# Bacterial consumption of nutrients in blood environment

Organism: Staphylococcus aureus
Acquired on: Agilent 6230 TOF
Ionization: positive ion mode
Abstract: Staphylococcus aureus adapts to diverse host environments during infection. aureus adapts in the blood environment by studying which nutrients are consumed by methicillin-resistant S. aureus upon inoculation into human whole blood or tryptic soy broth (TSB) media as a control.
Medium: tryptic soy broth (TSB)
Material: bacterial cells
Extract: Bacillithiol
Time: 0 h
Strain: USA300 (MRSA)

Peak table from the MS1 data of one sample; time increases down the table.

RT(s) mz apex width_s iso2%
899 179.158 1.4e4 10 -
899 233.085 1.3e4 10 -
899 203.097 9.2e3 9 -
899 187.005 7.6e3 9 -
900 295.210 2.0e4 13 -
900 263.171 1.4e4 13 -
900 339.190 8.1e3 14 -
901 182.091 1.6e4 10 -
901 257.132 1.1e4 54 -
901 272.092 1.0e4 57 -
901 115.081 9.7e3 14 -
901 218.044 7.7e3 13 -
902 249.111 1.6e4 16 -
902 153.073 9.5e3 15 -
902 219.057 8.3e3 17 -
902 335.188 7.6e3 15 -
903 198.113 1.4e4 113 -
903 285.103 1.0e4 17 -
904 246.077 1.7e4 7 -
904 236.083 9.8e3 20 -
904 323.294 7.6e3 30 -
905 127.034 3.7e4 10 -
906 235.120 1.8e4 14 -
906 248.090 1.3e4 23 -
906 351.191 1.1e4 14 -
906 312.999 7.2e3 12 -
907 249.184 1.9e4 88 -
907 84.994 1.5e4 6 -
907 351.187 1.1e4 45 -
908 263.091 1.8e4 50 -
908 192.076 8.8e3 7 -
909 178.124 3.4e4 143 -
909 279.152 1.7e4 22 -
909 307.148 1.1e4 16 -
910 215.119 2.4e4 90 -
910 223.093 1.7e4 12 -
910 317.131 1.6e4 19 -
910 222.114 1.3e4 49 -
910 262.079 1.3e4 25 -
910 238.117 1.1e4 29 -
